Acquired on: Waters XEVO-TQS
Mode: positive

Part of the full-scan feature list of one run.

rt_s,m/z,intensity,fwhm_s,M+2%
223,145.003,1.9e7,203,-
231,180.919,3.7e7,201,-
236,140.265,5.1e7,131,-
236,144.875,1.9e7,213,-
237,140.201,6.7e7,121,-
238,181.047,4.1e7,171,-
240,139.625,5.4e7,132,-
240,262.928,2.1e7,91,-
243,140.009,7.4e7,130,-
243,139.881,7.3e7,125,-
243,139.945,7.3e7,126,-
243,140.137,7.1e7,115,-
243,139.817,6.9e7,128,-
243,139.753,6.6e7,126,-
243,139.561,4.6e7,130,-
244,140.073,7.9e7,117,-
244,139.689,6.3e7,125,-
244,139.497,3.0e7,104,-
248,180.599,2.8e7,159,-
248,263.056,2.4e7,80,-
248,262.992,2.1e7,94,-
250,140.329,3.3e7,121,-
251,180.855,4.0e7,173,-
251,181.111,3.8e7,189,-
252,140.393,1.7e7,77,-
256,268.370,2.0e7,420,-
257,181.239,3.3e7,192,-
258,180.983,4.0e7,200,-
258,180.791,3.5e7,175,-
258,180.727,3.3e7,188,-
265,180.663,2.9e7,191,-
265,144.811,1.6e7,193,-
268,181.175,3.6e7,189,-
271,128.933,3.1e7,8,-
271,128.805,2.9e7,11,-
271,129.061,2.8e7,10,-
271,129.125,2.7e7,10,-
271,128.997,2.7e7,18,-
271,128.869,2.7e7,22,-
271,128.677,2.7e7,7,-
271,128.741,2.6e7,8,-
271,129.189,2.6e7,13,-
271,262.864,2.5e7,73,-
271,262.736,2.2e7,91,-
271,262.800,2.2e7,83,-
271,263.120,2.2e7,88,-
271,128.549,2.0e7,4,-
271,128.613,2.0e7,33,-
271,262.672,2.0e7,83,-
271,262.608,1.9e7,79,-
271,263.184,1.9e7,85,-
271,262.544,1.7e7,71,-
271,268.434,1.7e7,359,-
271,268.562,1.7e7,22,-
272,357.033,1.8e7,220,-
273,356.777,1.9e7,257,-
275,181.303,2.6e7,195,-
275,181.367,1.7e7,104,-
277,356.841,2.1e7,254,-
279,180.535,2.2e7,178,-
297,358.890,2.2e7,253,-
297,356.713,2.0e7,237,-
301,358.825,2.5e7,254,-
302,359.082,1.8e7,248,-
303,358.953,2.2e7,238,-
305,798.959,1.9e7,272,-
306,799.023,1.9e7,288,-
307,356.649,2.1e7,239,-
314,356.905,2.1e7,251,-
324,798.767,1.9e7,298,-
329,359.146,1.7e7,208,-
330,358.761,2.2e7,251,-
330,358.313,1.8e7,235,-
331,358.505,2.5e7,256,-
331,799.151,1.7e7,230,-
340,357.097,1.7e7,192,-
341,358.633,2.3e7,253,-
342,356.585,1.8e7,234,-
343,358.697,2.3e7,230,-
343,356.521,1.8e7,197,-
346,267.794,5.0e7,268,-
346,267.730,4.6e7,266,-
347,268.050,5.3e7,267,-
347,270.034,4.1e7,254,-
352,267.986,5.2e7,274,-
353,268.242,3.9e7,277,-
353,269.714,3.8e7,264,-
353,269.586,3.7e7,248,-
353,267.538,3.6e7,260,-
353,798.703,2.0e7,297,-
353,799.215,1.8e7,223,-
357,358.569,2.4e7,251,-
358,267.602,4.0e7,239,-
358,798.895,1.9e7,279,-
358,798.447,1.7e7,156,-
358,179.382,1.6e7,71,-
359,359.018,2.1e7,251,-
362,356.969,1.9e7,232,-
362,760.619,1.7e7,168,-
365,268.178,4.6e7,270,-
